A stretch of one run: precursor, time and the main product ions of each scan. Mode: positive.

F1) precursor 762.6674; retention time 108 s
122.9247  688; 190.9117  212; 206.8859  952; 258.8998  61; 274.8733  999; 290.8466  808; 321.8870  47; 358.8362  111; 426.8266  65; 550.0916  50.

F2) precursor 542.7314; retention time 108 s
82.9165  26; 122.9247  664; 206.8859  999; 290.8472  239.

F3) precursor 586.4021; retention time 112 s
82.9083  51; 88.9239  44; 118.0862  282; 235.1649  999; 318.6825  44; 335.2052  121; 335.2463  129; 335.3229  55; 349.1116  54; 469.1696  57.

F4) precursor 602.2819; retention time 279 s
167.0702  999; 193.0859  104; 211.0964  399; 213.1115  30; 422.2205  20; 424.2383  101; 602.2861  688.

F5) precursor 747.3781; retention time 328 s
414.8264  64; 487.2134  68; 505.1077  66; 747.3765  999.

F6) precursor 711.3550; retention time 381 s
381.1837  50; 431.1844  52; 465.2112  176; 487.2145  100; 711.3552  999.

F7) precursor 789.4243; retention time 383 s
251.1951  39; 424.7813  38; 487.2143  114; 543.2771  104; 789.4250  999.

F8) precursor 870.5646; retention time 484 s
459.2168  34; 519.2386  134; 520.2463  90; 531.2388  126; 533.2542  58; 548.2779  67; 591.2594  112; 592.2672  246; 593.2750  39; 870.5638  999.

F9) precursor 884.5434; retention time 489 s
533.2173  180; 534.2243  86; 545.2180  350; 547.2336  110; 562.2572  74; 605.2390  368; 606.2459  279; 607.2535  47; 852.5172  80; 884.5435  999.

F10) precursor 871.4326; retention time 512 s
298.9522  208; 313.2736  661; 333.1508  999; 335.2578  426; 354.9780  181; 372.9880  557; 407.1871  197; 611.2178  405; 615.1944  267; 633.2012  297.

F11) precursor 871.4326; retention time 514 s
298.9513  222; 313.2728  579; 333.1508  999; 335.2575  381; 336.9667  138; 354.9785  196; 372.9875  451; 611.2179  390; 615.1939  241; 633.2032  295.

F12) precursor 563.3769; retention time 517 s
177.0884  941; 178.9558  66; 193.1197  100; 207.0987  999; 223.1301  515; 253.1407  666; 283.1516  191; 329.1923  179; 369.2256  98; 524.0525  51.

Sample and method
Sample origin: Symphyotrichum dumosum
Instrument: Orbitrap Fusion
Study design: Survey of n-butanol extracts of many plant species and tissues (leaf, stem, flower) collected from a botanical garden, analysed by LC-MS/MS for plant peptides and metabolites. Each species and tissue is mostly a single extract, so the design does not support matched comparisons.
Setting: botanical garden, adult live plants
Material: leaf
Dataset: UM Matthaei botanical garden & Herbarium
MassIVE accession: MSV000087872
